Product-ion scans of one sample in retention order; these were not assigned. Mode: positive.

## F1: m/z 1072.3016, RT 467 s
281.051:41 341.017:39 355.070:131 371.101:120 429.087:88 445.116:75 503.105:50 519.138:18 1037.270:112 1072.307:999

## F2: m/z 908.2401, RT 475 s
266.998:27 281.052:64 341.018:75 355.070:203 371.101:183 429.087:109 445.117:146 519.137:22 823.666:23 908.235:999

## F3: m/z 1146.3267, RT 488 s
221.089:18 281.050:20 341.014:37 355.067:102 371.100:96 429.087:100 445.123:59 503.111:24 1111.288:95 1146.324:999

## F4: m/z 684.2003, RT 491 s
147.065:14 207.032:27 221.085:46 266.999:24 281.050:32 341.018:175 355.069:116 400.982:19 429.087:274 684.200:999

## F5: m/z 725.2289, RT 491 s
59.063:112 335.123:189 335.139:71 413.269:85 643.512:319 643.545:98 665.009:67 665.464:133 708.526:103 725.224:999

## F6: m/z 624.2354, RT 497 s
147.066:130 207.028:85 221.085:630 281.051:282 295.106:374 355.070:261 369.120:251 443.143:100 607.211:263 624.230:999

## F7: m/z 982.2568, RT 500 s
266.998:20 281.052:40 341.017:47 355.070:153 371.102:171 429.089:84 445.119:122 503.108:19 519.136:28 982.257:999

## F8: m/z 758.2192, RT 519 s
147.065:20 207.031:16 221.084:36 281.051:184 341.017:88 355.069:59 415.035:60 429.088:99 503.106:153 758.220:999

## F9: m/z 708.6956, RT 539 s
265.255:127 409.330:801 411.346:822 435.345:987 437.363:253 521.461:141 575.499:964 603.530:294 691.592:122 708.696:999

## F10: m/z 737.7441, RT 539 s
88.114:129 178.996:225 431.285:170 432.286:322 684.570:145 686.531:111 702.578:999 702.620:109 720.588:114 737.735:219

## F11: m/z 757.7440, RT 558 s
83.088:16 100.112:161 281.057:11 337.241:64 338.240:46 416.309:9 503.131:10 697.585:105 697.615:38 757.743:999

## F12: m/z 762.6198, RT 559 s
463.382:64 465.393:110 491.407:90 519.442:87 545.458:63 547.474:47 573.487:45 575.505:46 680.619:999 702.598:53

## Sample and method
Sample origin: Homo sapiens
Material: plasma
Dataset: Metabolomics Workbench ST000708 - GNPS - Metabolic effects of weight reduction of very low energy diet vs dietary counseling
